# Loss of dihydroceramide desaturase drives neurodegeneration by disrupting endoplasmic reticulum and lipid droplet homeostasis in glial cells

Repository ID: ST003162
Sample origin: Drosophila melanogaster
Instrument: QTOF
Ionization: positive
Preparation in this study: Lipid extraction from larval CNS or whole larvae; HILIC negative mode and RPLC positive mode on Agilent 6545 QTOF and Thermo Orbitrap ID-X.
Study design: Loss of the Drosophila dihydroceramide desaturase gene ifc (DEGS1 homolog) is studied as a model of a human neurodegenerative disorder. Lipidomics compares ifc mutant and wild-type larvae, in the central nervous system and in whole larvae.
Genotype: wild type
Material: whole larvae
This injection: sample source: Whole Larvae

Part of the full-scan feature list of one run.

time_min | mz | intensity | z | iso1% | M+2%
3.92 | 136.062 | 1.5e3 | - | - | -
3.93 | 597.340 | 4.2e3 | 1 | 33 | -
3.93 | 581.366 | 2.7e3 | 1 | 42 | -
3.93 | 559.384 | 2.2e3 | 1 | 43 | -
3.95 | 445.364 | 1.0e4 | 1 | 26 | 6
3.95 | 417.332 | 5.0e3 | 1 | 27 | -
3.95 | 102.055 | 3.3e3 | - | - | -
3.95 | 578.184 | 1.8e3 | - | - | -
3.96 | 84.044 | 9.1e3 | - | - | -
3.96 | 431.348 | 8.2e3 | 1 | 31 | -
3.96 | 148.061 | 7.1e3 | - | - | -
3.96 | 473.323 | 4.1e3 | 1 | 27 | -
3.96 | 416.312 | 3.7e3 | - | - | -
3.96 | 411.358 | 3.1e3 | 1 | 39 | -
3.96 | 715.510 | 2.5e3 | 1 | 40 | -
3.96 | 754.146 | 2.0e3 | - | - | -
3.96 | 556.201 | 1.6e3 | - | - | -
3.96 | 482.324 | 3.6e3 | 1 | 39 | 36
3.97 | 279.159 | 6.5e3 | - | - | -
3.98 | 301.142 | 1.4e3 | - | - | -
3.99 | 205.086 | 1.9e3 | - | - | -
3.99 | 474.260 | 1.8e3 | 1 | 28 | -
3.99 | 538.343 | 1.6e3 | - | - | -
3.99 | 510.319 | 1.6e3 | - | - | -
4.00 | 515.358 | 4.5e3 | 1 | 38 | 10
4.01 | 553.314 | 4.1e3 | 1 | 28 | 17
4.01 | 537.340 | 3.8e3 | - | - | -
4.01 | 486.356 | 2.2e3 | 1 | 32 | -
4.02 | 399.250 | 7.3e3 | 1 | 21 | -
4.03 | 500.371 | 5.5e3 | 1 | 27 | -
4.04 | 214.919 | 2.0e3 | - | - | -
4.04 | 657.382 | 1.8e3 | 1 | 45 | -
4.05 | 352.307 | 1.6e3 | - | - | -
4.06 | 652.426 | 9.8e3 | 1 | 40 | 13
4.07 | 88.087 | 1.8e3 | - | - | -
4.07 | 390.883 | 1.7e3 | - | - | -
4.08 | 493.313 | 8.8e3 | - | - | -
4.08 | 471.332 | 7.7e3 | 1 | 38 | 8
4.08 | 509.287 | 5.4e3 | 1 | 31 | 14
4.08 | 112.087 | 1.7e3 | - | - | -
4.08 | 359.206 | 1.4e3 | - | - | -
4.09 | 423.332 | 1.5e3 | - | - | -
4.10 | 370.260 | 2.4e3 | 1 | 35 | -
4.13 | 308.280 | 1.6e3 | - | - | -
4.14 | 401.288 | 1.8e3 | - | - | -
4.14 | 586.410 | 1.5e3 | 1 | 29 | -
4.15 | 514.410 | 3.5e3 | 1 | 47 | -
4.15 | 529.434 | 2.4e3 | 1 | 34 | -
4.15 | 502.317 | 2.2e3 | 1 | 31 | -
4.16 | 465.262 | 5.6e3 | 1 | 30 | 15
4.16 | 528.425 | 4.2e3 | - | - | -
4.16 | 315.180 | 3.5e3 | 1 | 22 | -
4.16 | 239.150 | 1.6e3 | - | - | -
4.16 | 379.306 | 2.7e3 | 1 | 26 | -
4.17 | 274.156 | 4.1e3 | - | - | -
4.17 | 498.400 | 2.1e3 | - | - | -
4.17 | 808.000 | 1.9e3 | - | - | -
4.18 | 94.040 | 2.3e3 | - | - | -
4.20 | 573.303 | 3.2e3 | 1 | 34 | -
4.20 | 595.284 | 2.1e3 | 1 | 35 | -
4.20 | 337.276 | 1.5e3 | - | - | -
4.20 | 478.293 | 7.8e3 | 1 | 25 | -
4.20 | 555.293 | 6.8e3 | 1 | 35 | 11
4.21 | 442.350 | 1.5e3 | 1 | 34 | -
4.22 | 271.154 | 9.3e3 | 1 | 17 | -
4.22 | 355.242 | 3.2e3 | - | - | -
4.22 | 195.123 | 2.8e3 | - | - | -
4.22 | 456.369 | 2.8e3 | 1 | 40 | -
4.22 | 441.332 | 1.9e3 | - | - | -
4.22 | 436.399 | 1.7e3 | - | - | -
4.23 | 335.279 | 7.9e3 | 1 | 21 | -
4.23 | 581.308 | 6.7e3 | 1 | 32 | -
4.23 | 421.235 | 4.5e3 | 1 | 24 | 12
4.23 | 340.294 | 3.0e3 | 1 | 20 | -
4.24 | 482.324 | 7.2e3 | 1 | 27 | 6
4.24 | 621.300 | 3.7e3 | 1 | 32 | -
4.24 | 422.384 | 1.8e3 | 1 | 34 | -
4.25 | 599.319 | 7.6e3 | 1 | 33 | 10
4.25 | 339.289 | 9.7e3 | - | - | -
4.25 | 542.321 | 2.0e3 | 1 | 37 | -
4.26 | 498.282 | 1.7e3 | - | - | -
4.27 | 508.340 | 1.7e3 | 1 | 42 | -
4.29 | 440.373 | 3.4e3 | 1 | 35 | -
4.29 | 377.209 | 1.5e3 | - | - | -
4.30 | 227.128 | 7.5e3 | 1 | 16 | -
4.30 | 371.198 | 6.9e3 | 1 | 18 | -
4.30 | 426.357 | 4.9e3 | 1 | 38 | -
4.30 | 361.234 | 4.7e3 | 1 | 26 | -
4.30 | 474.147 | 2.0e3 | - | - | -
4.30 | 524.298 | 7.8e3 | 1 | 28 | 9
4.30 | 378.358 | 1.9e3 | - | - | -
4.31 | 412.342 | 5.0e3 | 1 | 29 | -
4.31 | 313.236 | 2.8e3 | 1 | 26 | -
4.32 | 151.096 | 5.1e3 | - | - | -
4.32 | 312.254 | 2.1e3 | - | - | -
4.33 | 397.293 | 3.1e3 | - | - | -
4.34 | 317.208 | 1.6e3 | - | - | -
4.35 | 247.227 | 7.8e3 | - | - | -
4.35 | 107.070 | 5.4e3 | - | - | -
4.35 | 390.321 | 4.3e3 | 1 | 28 | -
4.35 | 417.332 | 3.7e3 | 1 | 33 | -
4.35 | 281.248 | 1.7e3 | - | - | -
4.35 | 460.400 | 1.6e3 | 1 | 40 | -
4.35 | 355.284 | 5.8e3 | - | - | -
4.35 | 269.209 | 4.1e3 | 1 | 15 | -
4.35 | 264.253 | 3.5e3 | 1 | 25 | -
4.35 | 411.251 | 3.5e3 | 1 | 34 | 27
4.35 | 474.415 | 3.1e3 | 1 | 25 | -
4.35 | 89.060 | 2.2e3 | - | - | -
4.36 | 373.295 | 4.2e3 | 1 | 29 | -
4.39 | 485.395 | 9.0e3 | 1 | 35 | -
4.40 | 428.312 | 4.9e3 | 1 | 30 | -
4.40 | 148.061 | 2.1e3 | - | - | -
4.40 | 383.363 | 1.7e3 | - | - | -
4.40 | 443.348 | 1.7e3 | - | - | -
4.40 | 398.327 | 4.9e3 | 1 | 39 | -
4.40 | 471.379 | 3.1e3 | - | - | -
4.40 | 656.494 | 2.2e3 | - | - | -
4.40 | 457.364 | 2.1e3 | 1 | 38 | -
4.42 | 330.337 | 5.8e3 | 1 | 23 | -
4.48 | 569.302 | 4.2e3 | 1 | 29 | 14
4.48 | 394.306 | 1.7e3 | - | - | -
4.49 | 110.009 | 3.2e3 | - | - | -
4.50 | 591.283 | 2.1e3 | 1 | 29 | -
4.56 | 392.280 | 1.6e3 | 1 | 41 | -
4.57 | 389.112 | 8.6e3 | 1 | 41 | 25
4.57 | 427.068 | 3.2e3 | 1 | 34 | 32
4.57 | 371.102 | 2.6e3 | 1 | 41 | 23
4.58 | 223.064 | 6.2e3 | 1 | 25 | -
4.58 | 297.083 | 5.5e3 | 1 | 29 | 19
4.58 | 411.094 | 4.8e3 | 1 | 38 | 32
4.58 | 207.033 | 2.8e3 | 1 | 20 | 17
4.58 | 149.045 | 2.6e3 | - | - | -
4.59 | 281.052 | 2.1e3 | 1 | 27 | -
4.59 | 581.309 | 1.0e4 | 1 | 31 | 8
4.59 | 599.319 | 3.9e3 | 1 | 42 | 11
4.60 | 621.300 | 2.4e3 | - | - | -
4.60 | 302.305 | 1.7e3 | - | - | -
4.61 | 394.257 | 2.4e3 | - | - | -
4.62 | 372.275 | 3.2e3 | - | - | -
4.62 | 355.284 | 1.5e3 | - | - | -
4.63 | 395.274 | 4.5e3 | 1 | 37 | -
4.63 | 508.340 | 3.2e3 | 1 | 34 | -
4.63 | 401.346 | 3.1e3 | - | - | -
4.63 | 661.462 | 1.6e3 | 2 | 76 | -
4.63 | 373.292 | 1.5e3 | 1 | 38 | -
4.64 | 524.298 | 9.8e3 | 1 | 31 | 11
4.67 | 639.448 | 2.2e3 | 2 | 63 | -
4.70 | 372.347 | 3.5e3 | 1 | 28 | -
4.71 | 394.330 | 1.9e3 | 1 | 39 | -
4.72 | 617.435 | 3.1e3 | 2 | 58 | -
4.72 | 770.804 | 2.1e3 | - | - | -
4.73 | 473.467 | 1.5e3 | - | - | -
4.77 | 590.347 | 8.6e3 | 1 | 46 | 15
4.77 | 678.478 | 1.6e3 | 1 | 39 | -
4.78 | 489.227 | 1.1e4 | 1 | 36 | -
4.78 | 506.254 | 8.9e3 | 1 | 36 | 7
4.78 | 576.332 | 8.6e3 | 1 | 41 | -
4.78 | 588.829 | 1.9e3 | - | - | -
4.79 | 595.422 | 3.3e3 | 2 | 76 | -
4.79 | 562.317 | 2.2e3 | 1 | 38 | -
4.80 | 556.442 | 4.0e3 | - | - | -
4.82 | 355.284 | 2.1e3 | - | - | -
4.82 | 474.415 | 1.7e3 | 1 | 34 | -
4.83 | 424.343 | 4.2e3 | 1 | 26 | -
4.83 | 411.251 | 2.9e3 | 1 | 19 | -
4.83 | 85.029 | 1.7e3 | - | - | -
4.84 | 395.276 | 7.2e3 | 1 | 27 | -
4.84 | 341.269 | 3.2e3 | 1 | 33 | -
4.84 | 373.295 | 2.0e3 | 1 | 31 | -
4.84 | 390.322 | 3.0e3 | - | - | -
4.85 | 573.409 | 4.8e3 | 2 | 65 | -
4.86 | 557.445 | 1.5e3 | - | - | -
4.87 | 634.452 | 2.0e3 | 1 | 38 | -
4.93 | 551.396 | 7.0e3 | 2 | 55 | -
4.94 | 590.426 | 1.7e3 | - | - | -
4.94 | 476.321 | 1.7e3 | 1 | 36 | -
4.95 | 425.215 | 1.1e4 | 1 | 24 | -
4.95 | 239.967 | 2.6e3 | - | - | -
4.95 | 448.247 | 2.5e3 | 1 | 31 | -
4.96 | 403.233 | 1.1e4 | 1 | 26 | 5
4.96 | 504.353 | 8.8e3 | 1 | 31 | 9
4.96 | 441.189 | 4.7e3 | 1 | 20 | -
4.96 | 447.271 | 1.7e3 | - | - | -
4.97 | 410.290 | 7.8e3 | 1 | 30 | 7
4.97 | 490.338 | 4.6e3 | 1 | 31 | -
4.97 | 329.160 | 1.5e3 | - | - | -
4.98 | 432.273 | 4.8e3 | 1 | 31 | -
4.98 | 1040.729 | 1.9e3 | 1 | 53 | 21
4.99 | 529.383 | 8.7e3 | 2 | 60 | -
5.02 | 714.536 | 2.1e3 | 1 | 42 | -
5.03 | 399.359 | 6.8e3 | - | - | -
5.03 | 332.964 | 2.5e3 | 1 | 17 | 18
5.03 | 360.363 | 1.6e3 | 1 | 31 | -
5.04 | 372.348 | 4.8e3 | - | - | -
5.04 | 373.351 | 2.1e3 | - | - | -
5.05 | 996.703 | 3.5e3 | 1 | 55 | 27
5.06 | 507.370 | 1.1e4 | 2 | 52 | -
5.06 | 546.400 | 1.8e3 | 1 | 45 | -
5.08 | 454.293 | 3.9e3 | 1 | 28 | -
5.08 | 397.379 | 2.3e3 | - | - | -
5.08 | 453.229 | 2.3e3 | - | - | -
5.09 | 272.259 | 3.0e3 | 1 | 27 | -
5.10 | 434.846 | 1.9e3 | - | - | -
5.13 | 952.678 | 5.5e3 | 1 | 59 | -
5.13 | 342.336 | 1.4e3 | - | - | -
5.14 | 502.374 | 1.8e3 | 1 | 44 | -
5.19 | 463.344 | 1.1e4 | 2 | 49 | -
5.19 | 408.322 | 1.9e3 | 1 | 31 | -
5.20 | 518.322 | 4.7e3 | 1 | 34 | -
5.21 | 908.651 | 8.5e3 | 1 | 51 | -
5.22 | 694.284 | 1.6e3 | - | - | -
5.23 | 184.073 | 2.3e3 | - | - | -
5.24 | 458.348 | 1.8e3 | - | - | -
5.26 | 429.367 | 2.3e3 | - | - | -
5.28 | 441.330 | 1.1e4 | 2 | 53 | -
5.32 | 85.076 | 2.7e3 | - | - | -
5.32 | 123.090 | 1.9e3 | - | - | -
5.32 | 414.322 | 1.8e3 | - | - | -
5.33 | 444.368 | 1.1e4 | 1 | 28 | 6
5.33 | 419.818 | 4.1e3 | 2 | 44 | -
5.35 | 594.841 | 3.0e3 | - | - | -
5.37 | 419.317 | 8.6e3 | 1 | 21 | -
5.41 | 370.295 | 1.9e3 | - | - | -
5.43 | 397.304 | 3.2e3 | 2 | 51 | -
5.47 | 314.270 | 2.7e3 | - | - | -
5.47 | 398.366 | 2.7e3 | - | - | -
5.47 | 228.232 | 3.0e3 | - | - | -
5.47 | 321.241 | 1.7e3 | - | - | -
5.47 | 674.218 | 1.5e3 | - | - | -
5.48 | 615.487 | 2.8e3 | 1 | 23 | -
5.49 | 476.275 | 4.4e3 | 1 | 28 | -
5.49 | 313.274 | 2.5e3 | - | - | -
5.50 | 652.237 | 2.6e3 | 1 | 32 | -
5.51 | 614.484 | 6.6e3 | - | - | -
5.51 | 311.220 | 1.8e3 | - | - | -
5.52 | 414.358 | 8.2e3 | 1 | 32 | 9
5.52 | 306.264 | 6.3e3 | 1 | 19 | -
5.52 | 171.138 | 5.6e3 | - | - | -
5.54 | 368.352 | 1.7e3 | - | - | -
5.54 | 600.468 | 1.6e3 | 1 | 32 | -
5.56 | 339.290 | 3.1e3 | - | - | -
5.56 | 502.294 | 1.6e3 | 1 | 37 | -
5.58 | 439.389 | 1.5e3 | 1 | 28 | -
5.61 | 709.450 | 1.6e3 | - | - | -
5.63 | 772.578 | 1.6e3 | 1 | 61 | -
5.65 | 556.442 | 1.8e3 | 1 | 27 | -
5.66 | 544.338 | 2.5e3 | 1 | 31 | -
5.70 | 360.363 | 4.9e3 | 1 | 28 | -
5.70 | 509.302 | 2.3e3 | 1 | 32 | -
5.71 | 665.424 | 1.5e3 | 1 | 55 | -
5.72 | 496.420 | 2.2e3 | - | - | -
5.72 | 649.449 | 1.7e3 | 1 | 38 | -
5.72 | 487.320 | 1.6e3 | - | - | -
5.72 | 512.415 | 1.5e3 | - | - | -
5.74 | 540.447 | 2.0e3 | 1 | 44 | -
5.76 | 266.244 | 3.0e3 | - | - | -
5.76 | 628.499 | 1.5e3 | 1 | 35 | -
5.77 | 584.471 | 1.7e3 | 1 | 35 | -
5.77 | 241.222 | 2.9e3 | - | - | -
5.77 | 240.229 | 1.6e3 | - | - | -
5.78 | 286.311 | 1.8e3 | - | - | -
5.81 | 621.398 | 1.8e3 | 1 | 43 | -
5.81 | 605.423 | 1.8e3 | 1 | 50 | -
5.81 | 239.225 | 7.3e3 | - | - | -
5.86 | 414.358 | 5.2e3 | - | - | -
5.88 | 468.390 | 1.7e3 | 1 | 32 | -
5.90 | 415.362 | 1.8e3 | - | - | -
5.90 | 561.397 | 1.7e3 | - | - | -
5.91 | 577.371 | 1.4e3 | - | - | -
5.91 | 539.415 | 1.5e3 | - | - | -
5.92 | 386.290 | 9.1e3 | 1 | 25 | -
5.92 | 408.272 | 6.0e3 | 1 | 23 | -
5.94 | 510.356 | 1.8e3 | - | - | -
5.95 | 678.253 | 3.1e3 | - | - | -
5.95 | 424.246 | 2.4e3 | - | - | -
5.95 | 424.363 | 1.7e3 | - | - | -
5.96 | 339.290 | 1.5e3 | - | - | -
6.00 | 254.248 | 1.8e3 | - | - | -
6.01 | 614.391 | 2.7e3 | - | - | -
6.01 | 495.389 | 3.0e3 | 1 | 30 | -
6.02 | 171.102 | 5.1e3 | 1 | 17 | -
6.03 | 337.201 | 1.0e4 | 1 | 25 | 4
6.03 | 189.112 | 8.5e3 | 1 | 14 | -
6.03 | 133.101 | 6.8e3 | 1 | 16 | -
6.03 | 149.096 | 4.8e3 | - | - | -
6.03 | 528.314 | 1.7e3 | - | - | -
6.04 | 625.396 | 2.7e3 | 1 | 44 | 15
6.04 | 351.180 | 1.5e3 | - | - | -
6.05 | 91.054 | 3.0e3 | - | - | -
6.11 | 266.244 | 2.5e3 | - | - | -
6.12 | 451.363 | 5.2e3 | 1 | 27 | -
6.13 | 473.345 | 3.9e3 | 1 | 32 | -
6.13 | 452.367 | 1.5e3 | - | - | -
6.14 | 489.319 | 1.6e3 | - | - | -
6.18 | 355.242 | 2.0e3 | - | - | -
6.19 | 369.257 | 2.8e3 | 1 | 28 | -
6.22 | 453.228 | 2.0e3 | 1 | 23 | -
6.23 | 445.293 | 2.0e3 | 1 | 34 | -
6.24 | 407.337 | 9.9e3 | 1 | 33 | 7
6.24 | 236.903 | 1.6e3 | - | - | -
6.25 | 508.457 | 2.0e3 | 1 | 29 | -
6.25 | 239.150 | 1.8e3 | - | - | -
6.25 | 429.319 | 1.1e4 | 1 | 24 | 6
6.25 | 494.441 | 1.8e3 | 1 | 38 | -
6.26 | 439.213 | 1.9e3 | - | - | -
6.35 | 792.784 | 1.5e3 | - | - | -
6.35 | 436.400 | 2.2e3 | 1 | 34 | -
6.36 | 450.415 | 8.6e3 | 1 | 31 | -
6.36 | 464.431 | 8.5e3 | 1 | 28 | 6
6.36 | 195.123 | 2.7e3 | - | - | -
6.37 | 401.266 | 4.1e3 | 1 | 24 | -
6.37 | 113.081 | 1.8e3 | - | - | -
6.41 | 658.510 | 2.1e3 | - | - | -
6.43 | 702.536 | 1.5e3 | 1 | 44 | -
6.44 | 513.426 | 2.1e3 | 1 | 33 | -
6.45 | 450.262 | 3.8e3 | 1 | 28 | 14
6.46 | 434.288 | 1.0e4 | 1 | 25 | 6
6.46 | 151.097 | 3.0e3 | - | - | -
6.47 | 227.207 | 1.7e3 | - | - | -
6.47 | 89.060 | 1.5e3 | - | - | -
6.48 | 406.389 | 1.0e4 | 1 | 28 | -
6.49 | 420.405 | 5.7e3 | 1 | 28 | -
6.50 | 357.241 | 2.8e3 | 1 | 21 | -
6.50 | 377.337 | 2.4e3 | - | - | -
6.50 | 392.373 | 3.6e3 | - | - | -
6.50 | 358.368 | 2.8e3 | 1 | 36 | -
6.54 | 590.337 | 5.6e3 | 1 | 33 | -
6.55 | 576.321 | 2.6e3 | 1 | 35 | -
6.55 | 506.244 | 1.5e3 | - | - | -
6.56 | 427.321 | 1.6e3 | - | - | -
6.59 | 107.071 | 2.1e3 | - | - | -
6.60 | 312.363 | 9.5e3 | 1 | 29 | -
6.60 | 313.214 | 2.8e3 | - | - | -
6.60 | 570.458 | 2.7e3 | - | - | -
6.60 | 597.333 | 2.3e3 | - | - | -
6.63 | 614.484 | 2.5e3 | - | - | -
6.64 | 632.394 | 5.7e3 | 1 | 50 | -
6.64 | 618.379 | 5.3e3 | 1 | 51 | 11
6.64 | 548.301 | 4.4e3 | 1 | 44 | -
6.64 | 531.274 | 4.4e3 | 1 | 46 | 14
6.64 | 604.363 | 1.5e3 | 1 | 46 | -
6.68 | 343.147 | 1.8e3 | - | - | -
6.68 | 352.322 | 1.7e3 | - | - | -
6.69 | 702.536 | 1.4e3 | 1 | 40 | -
6.69 | 263.237 | 1.7e3 | - | - | -
6.74 | 371.101 | 3.5e3 | - | - | -
6.74 | 281.051 | 2.4e3 | - | - | -
6.74 | 223.064 | 4.2e3 | - | - | -
6.74 | 207.033 | 2.1e3 | - | - | -
6.75 | 480.157 | 5.9e3 | 1 | 48 | 29
6.75 | 297.082 | 4.3e3 | - | - | -
6.75 | 445.120 | 3.3e3 | - | - | -
6.75 | 501.086 | 2.2e3 | 1 | 48 | 41
6.75 | 446.121 | 1.8e3 | - | - | -
6.76 | 485.112 | 3.9e3 | 1 | 41 | -
6.76 | 149.045 | 1.5e3 | - | - | -
6.76 | 298.084 | 1.5e3 | - | - | -
6.79 | 658.509 | 2.0e3 | 1 | 36 | -
6.82 | 369.384 | 2.9e3 | 1 | 25 | -
6.84 | 526.431 | 2.7e3 | - | - | -
6.84 | 240.229 | 1.7e3 | - | - | -
6.85 | 587.927 | 1.6e3 | 2 | 46 | -
6.87 | 266.244 | 2.7e3 | - | - | -
6.88 | 587.425 | 1.9e3 | - | - | -
6.89 | 369.257 | 3.1e3 | - | - | -
6.90 | 614.484 | 2.5e3 | 1 | 47 | -
6.93 | 565.412 | 2.9e3 | 1 | 24 | -
6.94 | 623.348 | 1.8e3 | 1 | 42 | -
6.94 | 439.213 | 1.8e3 | - | - | -
6.95 | 565.913 | 1.9e3 | - | - | -
6.98 | 482.405 | 2.5e3 | - | - | -
7.00 | 543.399 | 3.4e3 | 1 | 23 | -
7.01 | 570.458 | 3.1e3 | 1 | 39 | -
7.03 | 543.900 | 2.2e3 | - | - | -
7.10 | 521.385 | 4.2e3 | 2 | 63 | -
7.12 | 526.431 | 4.5e3 | 1 | 33 | -
7.13 | 438.379 | 2.0e3 | - | - | -
7.15 | 396.897 | 5.0e3 | - | - | -
7.16 | 123.091 | 1.9e3 | - | - | -
7.16 | 394.353 | 1.6e3 | - | - | -
7.18 | 499.372 | 5.1e3 | 2 | 60 | -
7.18 | 359.273 | 2.8e3 | - | - | -
7.18 | 590.456 | 2.6e3 | 1 | 30 | -
7.18 | 511.318 | 8.5e3 | 1 | 32 | 12
7.18 | 489.336 | 5.7e3 | - | - | -
7.18 | 527.292 | 2.2e3 | 1 | 36 | 26
7.18 | 980.709 | 2.1e3 | 1 | 64 | -
7.19 | 490.338 | 3.7e3 | - | - | -
7.19 | 400.379 | 3.2e3 | 1 | 31 | -
7.19 | 355.242 | 2.0e3 | - | - | -
7.26 | 602.433 | 3.9e3 | 1 | 47 | -
7.27 | 936.683 | 3.4e3 | 1 | 58 | 20
7.28 | 477.359 | 5.4e3 | 2 | 60 | -
7.28 | 482.405 | 4.6e3 | 1 | 38 | -
7.28 | 385.379 | 2.2e3 | - | - | -
7.33 | 454.389 | 4.2e3 | 1 | 35 | -
7.35 | 427.390 | 1.5e3 | - | - | -
7.35 | 371.101 | 1.5e3 | 1 | 37 | -
7.36 | 455.346 | 5.3e3 | 2 | 54 | -
